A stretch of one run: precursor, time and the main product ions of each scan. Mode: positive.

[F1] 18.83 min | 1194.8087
ions <- data.frame(mz = c(619.4075, 729.3488, 784.7051, 785.4445, 787.5571, 803.3674, 840.6199, 842.5227, 897.4360, 899.7011, 991.7921, 1007.4542, 1008.8031, 1009.7585, 1047.7515, 1063.9011, 1064.7896, 1065.7391, 1102.7990, 1103.8511, 1120.6047, 1121.6011),
  intensity = c(19, 42, 52, 29, 20, 16, 16, 32, 33, 28, 36, 30, 60, 36, 49, 21, 80, 59, 17, 30, 54, 100))

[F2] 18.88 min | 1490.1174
ions <- data.frame(mz = c(732.5670, 746.5938, 758.6143, 772.6044, 915.7423, 941.7074, 1431.0453),
  intensity = c(85, 12, 100, 13, 4, 6, 6))

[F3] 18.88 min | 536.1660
ions <- data.frame(mz = c(91.0576, 149.0453, 167.0559, 221.0849, 223.0643, 225.0435, 239.0956, 281.0518, 299.0626, 326.9661, 341.0184, 344.9772, 355.0708, 359.0294, 415.0378),
  intensity = c(5, 42, 23, 8, 9, 5, 8, 35, 100, 4, 5, 26, 3, 15, 32))

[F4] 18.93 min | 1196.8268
ions <- data.frame(mz = c(219.1748, 220.1781, 415.1748, 563.2289, 564.2319, 565.2343, 619.2917, 620.2944, 621.2975, 675.3536, 676.3574, 677.3602, 730.2952, 731.4179, 732.4201, 733.4234, 788.4834, 789.4867, 844.5463, 845.5477, 900.6081, 901.6096),
  intensity = c(70, 32, 15, 69, 100, 46, 33, 63, 35, 33, 68, 48, 14, 29, 73, 60, 29, 25, 20, 26, 18, 32))

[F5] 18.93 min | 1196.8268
ions <- data.frame(mz = c(563.2527, 619.3200, 620.3218, 675.3746, 676.4050, 729.1534, 730.2096, 731.3431, 732.4575, 733.4399, 785.1581, 786.2822, 787.3442, 840.4646, 841.3235, 842.3165, 843.3714, 896.7275, 897.5700, 898.4356, 899.3837, 900.5878),
  intensity = c(16, 22, 23, 28, 41, 60, 62, 63, 65, 22, 79, 100, 35, 16, 63, 97, 32, 17, 41, 38, 24, 16))

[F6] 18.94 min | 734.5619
ions <- data.frame(mz = c(184.0406, 185.0460, 186.0375, 482.4869),
  intensity = c(100, 28, 12, 4))

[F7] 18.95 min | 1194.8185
ions <- data.frame(mz = c(563.2936, 619.3456, 675.4012, 727.9334, 729.2281, 731.4531, 782.8345, 783.6306, 784.7489, 785.4565, 787.5715, 838.5646, 839.4396, 841.0233, 842.2249, 843.5916, 895.2896, 896.3113, 897.3271, 899.7739, 951.9100, 953.4229),
  intensity = c(23, 26, 48, 15, 67, 67, 4, 7, 56, 57, 13, 4, 7, 100, 5, 12, 4, 12, 40, 13, 4, 8))

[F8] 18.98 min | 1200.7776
ions <- data.frame(mz = c(899.6482, 900.6550, 921.6728, 922.6622, 923.6635),
  intensity = c(12, 9, 100, 74, 12))

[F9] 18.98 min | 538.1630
ions <- data.frame(mz = c(91.0575, 149.0453, 150.0446, 151.0419, 167.0559, 169.0515, 221.0842, 223.0645, 239.0961, 281.0518, 282.0522, 283.0494, 299.0625, 300.0628, 301.0601, 344.9768, 345.9778, 346.9749, 361.0269, 415.0367, 416.0375, 417.0358),
  intensity = c(8, 53, 10, 17, 33, 8, 10, 10, 10, 26, 13, 34, 76, 34, 100, 10, 8, 29, 19, 7, 9, 56))

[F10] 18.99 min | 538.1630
ions <- data.frame(mz = c(281.1010, 282.0595, 283.0138, 505.0646, 519.5479, 521.0623),
  intensity = c(13, 7, 20, 53, 3, 100))

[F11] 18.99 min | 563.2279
ions <- data.frame(mz = c(149.0402, 159.0686, 161.0575, 171.0862, 185.0971, 187.0878, 189.1109, 201.0833, 213.0810, 219.1008, 231.1035, 249.1098, 267.1406, 297.1003, 307.1678, 349.1693, 367.1524, 379.1519, 397.1754, 415.2052, 457.1863, 545.1566),
  intensity = c(21, 22, 7, 15, 4, 4, 9, 23, 17, 8, 37, 44, 3, 7, 5, 7, 7, 16, 32, 18, 100, 3))

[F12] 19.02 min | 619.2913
ions <- data.frame(mz = c(149.0624, 159.1211, 163.1501, 171.1203, 201.1228, 205.1740, 213.1450, 231.1204, 249.1396, 269.2109, 287.2308, 305.2328, 349.2125, 379.2445, 397.2157, 415.2514, 435.2637, 453.3106, 457.2594, 471.3662, 513.3377, 563.2990),
  intensity = c(12, 9, 14, 10, 11, 25, 8, 18, 17, 4, 11, 12, 5, 13, 19, 7, 5, 16, 100, 5, 30, 17))

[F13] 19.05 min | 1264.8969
ions <- data.frame(mz = c(527.0876, 619.4318, 632.2879, 633.2535, 689.2344, 745.6051, 780.6646, 801.6141, 802.2489, 807.2983, 855.3544, 857.8699, 900.0494, 910.0778, 911.4086, 913.7932, 965.5397, 967.0576, 967.7788, 970.0813, 1023.0370),
  intensity = c(12, 23, 26, 19, 34, 36, 28, 64, 13, 47, 5, 30, 16, 24, 100, 19, 23, 98, 69, 17, 16))

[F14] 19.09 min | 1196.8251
ions <- data.frame(mz = c(564.2985, 620.3576, 675.4702, 676.4040, 677.4846, 728.4771, 729.4590, 730.3417, 731.3981, 732.4565, 733.4801, 784.7834, 785.6448, 786.4414, 787.4114, 840.8760, 841.5270, 842.3823, 843.4727, 897.4870, 898.4060, 899.4417),
  intensity = c(18, 23, 26, 40, 19, 16, 51, 52, 55, 67, 26, 33, 65, 73, 41, 33, 34, 100, 34, 18, 45, 25))

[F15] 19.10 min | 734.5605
ions <- data.frame(mz = c(184.0870, 185.1252, 186.1375),
  intensity = c(100, 28, 11))

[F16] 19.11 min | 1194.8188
ions <- data.frame(mz = c(563.2752, 619.3340, 675.4088, 728.1185, 729.2158, 731.4681, 783.1330, 784.0723, 785.1844, 786.2379, 787.5111, 839.1797, 839.7852, 841.1359, 843.5916, 895.7187, 896.6127, 897.4212, 899.6420, 952.2737, 952.9201, 953.5324),
  intensity = c(26, 28, 54, 19, 70, 70, 6, 19, 95, 7, 16, 5, 11, 100, 14, 6, 20, 31, 15, 4, 4, 9))

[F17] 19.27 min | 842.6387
ions <- data.frame(mz = c(111.0489, 146.9823, 177.1298, 184.0738, 206.8621, 219.1755, 264.3114, 327.2343, 380.0907, 381.7132, 400.2376, 456.3736, 476.5636, 523.9152, 568.8932, 618.0060, 659.5112, 725.1838, 760.4844, 784.4858, 816.3852, 821.7302),
  intensity = c(3, 6, 3, 100, 3, 14, 3, 4, 3, 3, 3, 3, 3, 3, 3, 3, 7, 3, 27, 6, 5, 3))

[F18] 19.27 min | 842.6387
ions <- data.frame(mz = c(184.1214, 655.7001, 656.7087, 657.8047, 659.6911, 701.4877, 760.5673, 781.5035, 782.8272, 783.6749, 784.6584, 796.6859),
  intensity = c(3, 3, 2, 5, 3, 8, 18, 2, 13, 12, 100, 4))

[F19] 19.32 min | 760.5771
ions <- data.frame(mz = c(184.0738, 185.0774, 186.0782),
  intensity = c(100, 21, 9))

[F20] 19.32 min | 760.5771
ions <- data.frame(mz = c(184.0258, 185.0987, 186.0645, 413.2899, 441.3484, 478.1876, 506.3107, 717.5593),
  intensity = c(100, 24, 9, 4, 3, 9, 6, 6))

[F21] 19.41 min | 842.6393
ions <- data.frame(mz = c(105.0696, 124.8683, 133.0329, 133.1008, 145.1021, 146.9820, 184.0737, 219.1726, 264.0396, 319.0035, 351.7276, 464.3151, 477.8133, 513.2382, 540.6382, 637.5206, 652.3899, 659.5020, 681.7548, 701.5476, 760.4879, 783.4947),
  intensity = c(4, 4, 4, 4, 4, 58, 38, 7, 4, 4, 4, 6, 4, 4, 4, 17, 4, 100, 4, 4, 61, 14))

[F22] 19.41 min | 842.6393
ions <- data.frame(mz = c(560.2963, 657.7773, 659.6458, 701.5987, 760.5223, 761.3214, 782.6979, 783.5571, 784.5925, 785.4295),
  intensity = c(3, 5, 11, 33, 21, 2, 11, 100, 47, 2))

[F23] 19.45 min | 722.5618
ions <- data.frame(mz = c(146.9822, 184.0453, 184.0737, 185.0772, 186.0780, 722.5582),
  intensity = c(2, 2, 100, 27, 11, 6))

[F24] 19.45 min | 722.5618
ions <- data.frame(mz = c(184.1033, 185.1070, 186.1082, 598.5889, 705.6498),
  intensity = c(100, 30, 13, 20, 5))

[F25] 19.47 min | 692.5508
ions <- data.frame(mz = c(184.0738, 185.0774, 186.0783, 692.5547),
  intensity = c(100, 27, 11, 12))

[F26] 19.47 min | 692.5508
ions <- data.frame(mz = c(184.0598, 185.0462, 186.0320, 451.3540, 452.4217),
  intensity = c(100, 29, 13, 4, 2))

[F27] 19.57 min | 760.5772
ions <- data.frame(mz = c(184.0738, 185.0774, 186.0782),
  intensity = c(100, 23, 9))

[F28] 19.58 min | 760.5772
ions <- data.frame(mz = c(184.0400, 185.0331, 186.0276, 504.3321, 716.4847, 717.5801),
  intensity = c(100, 22, 8, 3, 2, 4))

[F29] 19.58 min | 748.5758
ions <- data.frame(mz = c(184.0383, 185.0373, 186.0500, 624.5786),
  intensity = c(100, 24, 8, 8))

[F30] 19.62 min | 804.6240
ions <- data.frame(mz = c(184.0304, 605.6495, 619.6262, 621.6053, 631.6031, 663.6516, 676.6572, 744.8151, 745.6638, 746.6279, 760.9695, 761.5823, 768.6260, 787.0488, 787.6835),
  intensity = c(8, 32, 5, 2, 12, 16, 3, 4, 12, 100, 3, 11, 3, 2, 2))

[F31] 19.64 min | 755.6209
ions <- data.frame(mz = c(183.9828, 185.0096, 186.0258, 572.5970, 609.7131, 631.5214, 695.4295, 696.5455),
  intensity = c(100, 25, 7, 2, 4, 42, 8, 17))

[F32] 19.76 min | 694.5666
ions <- data.frame(mz = c(184.0737, 184.0977, 185.0773, 186.0782),
  intensity = c(100, 2, 28, 13))

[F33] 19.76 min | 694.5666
ions <- data.frame(mz = c(184.0527, 185.0657, 186.0728),
  intensity = c(100, 35, 12))

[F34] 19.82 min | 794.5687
ions <- data.frame(mz = c(611.6237, 735.6150, 736.2955),
  intensity = c(27, 100, 36))

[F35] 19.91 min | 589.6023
ions <- data.frame(mz = c(149.1855, 161.1129, 165.1064, 253.2689, 263.2978, 265.3044, 277.2637, 290.3216, 295.1344, 319.3181, 339.3278, 341.3953, 396.4177, 401.3334, 436.4388, 445.3021, 470.6737, 513.6702, 515.6772, 529.6937, 531.3886, 538.9995),
  intensity = c(13, 11, 19, 8, 18, 34, 14, 8, 16, 11, 13, 9, 8, 17, 8, 8, 13, 100, 24, 10, 91, 12))

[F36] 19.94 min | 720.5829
ions <- data.frame(mz = c(184.0739, 185.0775, 186.0782),
  intensity = c(100, 25, 10))

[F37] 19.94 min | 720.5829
ions <- data.frame(mz = c(184.0618, 185.0773, 186.0577, 677.5262),
  intensity = c(100, 30, 11, 4))

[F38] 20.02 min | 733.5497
ions <- data.frame(mz = c(120.9664, 145.9982, 164.0088, 184.0738, 185.0773, 225.2219, 272.2971, 401.2076, 419.2166, 448.2827, 570.5489, 592.5308, 610.5418, 690.5081, 733.5504),
  intensity = c(47, 5, 100, 31, 4, 3, 3, 4, 2, 7, 77, 77, 3, 24, 7))

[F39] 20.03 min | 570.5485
ions <- data.frame(mz = c(121.1295, 123.1621, 135.0413, 137.1434, 158.1836, 163.1642, 172.2010, 207.2494, 225.2085, 272.3319, 283.3255, 328.3345, 514.4979),
  intensity = c(5, 5, 7, 6, 4, 2, 3, 4, 44, 100, 3, 15, 3))

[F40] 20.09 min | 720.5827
ions <- data.frame(mz = c(184.0739, 185.0775, 186.0782),
  intensity = c(100, 27, 11))

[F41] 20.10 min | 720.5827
ions <- data.frame(mz = c(184.0539, 185.0517, 186.0585),
  intensity = c(100, 27, 11))

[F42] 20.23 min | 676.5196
ions <- data.frame(mz = c(95.0860, 97.1019, 109.1019, 121.1020, 124.9377, 135.1183, 220.2160, 237.2226, 238.2261, 266.2857, 267.2877, 268.2933, 311.2589, 312.2316, 312.2623, 313.2651, 364.2632, 365.2654, 366.2671, 440.3097, 535.5106, 658.5114),
  intensity = c(3, 3, 2, 3, 6, 3, 3, 2, 3, 7, 8, 3, 64, 2, 100, 59, 8, 12, 7, 2, 6, 2))

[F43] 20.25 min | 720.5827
ions <- data.frame(mz = c(184.0738, 185.0774, 186.0782, 720.5829),
  intensity = c(100, 25, 10, 4))

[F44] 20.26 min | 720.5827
ions <- data.frame(mz = c(184.0399, 185.0628, 186.0764),
  intensity = c(100, 31, 12))

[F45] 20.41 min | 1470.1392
ions <- data.frame(mz = c(734.5526, 735.5862, 736.5667, 748.6094, 749.6261, 750.6775, 917.5771, 918.6572, 919.7751, 1410.3948, 1411.2856),
  intensity = c(64, 100, 51, 9, 13, 7, 4, 6, 3, 2, 5))

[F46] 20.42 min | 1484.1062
ions <- data.frame(mz = c(707.7371, 734.3292, 735.7021, 736.7513, 737.6418, 738.6771, 740.8023, 747.0383, 748.5897, 749.4261, 750.7994, 756.6555, 856.5933, 861.8448, 1117.4330, 1311.5267, 1452.2223),
  intensity = c(5, 14, 8, 7, 12, 5, 5, 5, 26, 27, 4, 7, 12, 8, 100, 13, 5))

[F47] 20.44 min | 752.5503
ions <- data.frame(mz = c(266.3348, 361.2241, 362.2796, 363.3100, 364.2732, 365.2652, 366.2458, 387.2770, 388.2907, 389.3071, 390.2753, 391.2939, 392.2496, 611.5397, 693.5228, 709.4836, 733.8755, 734.5641),
  intensity = c(3, 7, 10, 6, 65, 100, 52, 28, 56, 41, 30, 40, 28, 8, 8, 13, 8, 50))

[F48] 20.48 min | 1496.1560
ions <- data.frame(mz = c(733.5796, 734.5670, 735.5591, 736.5661, 748.5414, 749.5896, 750.6509, 759.7540, 760.5797, 761.5712, 762.5677, 774.5912, 775.6506, 776.6790, 917.9558, 918.6730, 919.6718, 943.6617, 944.7689, 945.6599, 1436.3066, 1437.1672),
  intensity = c(3, 60, 100, 45, 7, 13, 7, 6, 61, 96, 58, 9, 12, 9, 5, 5, 3, 4, 6, 5, 3, 8))

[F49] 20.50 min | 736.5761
ions <- data.frame(mz = c(184.0737, 185.0773, 186.0781),
  intensity = c(100, 26, 11))

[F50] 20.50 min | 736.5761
ions <- data.frame(mz = c(184.0664, 185.1001, 186.0618),
  intensity = c(100, 27, 11))

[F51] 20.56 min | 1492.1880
ions <- data.frame(mz = c(730.3320, 731.6052, 732.5919, 745.6946, 746.7303, 760.5593, 761.5967, 774.5967, 775.7250, 943.5876, 944.6327, 945.2725, 1432.5437),
  intensity = c(3, 52, 50, 3, 3, 76, 67, 10, 9, 85, 100, 4, 3))

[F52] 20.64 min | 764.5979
ions <- data.frame(mz = c(184.0738, 185.0773, 186.0781, 187.0815),
  intensity = c(100, 43, 49, 10))

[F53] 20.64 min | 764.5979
ions <- data.frame(mz = c(184.0358, 185.0570, 186.0554, 187.0687, 705.6616),
  intensity = c(100, 47, 52, 13, 3))

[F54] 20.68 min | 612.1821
ions <- data.frame(mz = c(91.0575, 149.0452, 167.0560, 221.0850, 222.0856, 223.0813, 239.0956, 240.0967, 241.0926, 281.0516, 285.0104, 286.0107, 287.0078, 299.0625, 300.0630, 301.0599, 355.0707, 356.0714, 357.0687, 402.9833, 417.0364, 420.9942),
  intensity = c(11, 21, 10, 24, 7, 9, 23, 7, 11, 7, 24, 10, 19, 21, 11, 19, 60, 45, 100, 12, 12, 13))

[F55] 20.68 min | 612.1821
ions <- data.frame(mz = c(221.0943, 222.1320, 223.1879, 269.0695, 281.1200, 282.0501, 283.0750, 355.1032, 356.0961, 357.0887, 371.1429, 373.1184, 578.5698, 579.2144, 595.2445),
  intensity = c(4, 2, 3, 3, 7, 3, 5, 63, 46, 100, 2, 5, 2, 7, 2))

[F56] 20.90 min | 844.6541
ions <- data.frame(mz = c(658.5740, 659.6579, 660.5328, 703.9489, 762.6116, 784.5264, 785.6664, 786.6855),
  intensity = c(2, 90, 2, 3, 4, 19, 17, 100))

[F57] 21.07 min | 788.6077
ions <- data.frame(mz = c(184.0683, 185.0580, 186.0524, 506.3021, 745.5829, 788.6178),
  intensity = c(100, 23, 6, 5, 2, 15))

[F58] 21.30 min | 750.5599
ions <- data.frame(mz = c(120.9667, 146.9822, 164.0086, 184.0739, 185.0775, 186.0782, 551.3297, 626.5221, 706.4830, 707.5009),
  intensity = c(3, 5, 3, 100, 24, 7, 2, 2, 2, 2))

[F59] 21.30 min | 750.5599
ions <- data.frame(mz = c(184.0770, 185.1271, 186.2345, 359.2295, 364.3306, 387.3185, 390.4333, 392.3577, 483.3074, 603.6923, 608.5266, 609.7888, 625.5739, 626.6287, 627.6130, 651.8233, 663.5988, 706.5557, 707.6368),
  intensity = c(100, 18, 6, 3, 9, 6, 3, 19, 3, 3, 7, 5, 26, 36, 3, 4, 24, 41, 22))

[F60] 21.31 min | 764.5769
ions <- data.frame(mz = c(184.0157, 361.2333, 378.2794, 387.2879, 404.3788, 623.5737, 663.3220, 746.5530),
  intensity = c(2, 4, 100, 54, 21, 5, 3, 17))

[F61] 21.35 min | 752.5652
ions <- data.frame(mz = c(184.1180, 363.3303, 364.3276, 389.3932, 390.3218, 611.5786, 693.6284, 709.6082, 734.0190, 734.7568),
  intensity = c(3, 35, 48, 27, 100, 42, 5, 3, 2, 17))

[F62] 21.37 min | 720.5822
ions <- data.frame(mz = c(184.0204, 185.0203, 186.0088, 479.5240, 480.4446, 579.4401),
  intensity = c(100, 31, 13, 5, 4, 10))

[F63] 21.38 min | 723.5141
ions <- data.frame(mz = c(120.9659, 133.0860, 146.9823, 163.8984, 184.0739, 185.0774, 186.0780, 187.0809, 397.9959, 526.0215, 551.3110, 552.3308, 554.3812, 560.9293, 577.5171, 599.4995, 603.5363, 608.3937, 625.5187, 652.3999, 664.4559, 680.4737),
  intensity = c(19, 15, 75, 6, 69, 38, 39, 12, 6, 6, 6, 13, 6, 6, 41, 57, 100, 12, 91, 6, 11, 11))

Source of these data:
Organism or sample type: Homo sapiens
Acquired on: LTQ Orbitrap Velos
Run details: time: 48 h; treatment: viral protein orf8 plasmid; material: cells; strain: HEK293T
Data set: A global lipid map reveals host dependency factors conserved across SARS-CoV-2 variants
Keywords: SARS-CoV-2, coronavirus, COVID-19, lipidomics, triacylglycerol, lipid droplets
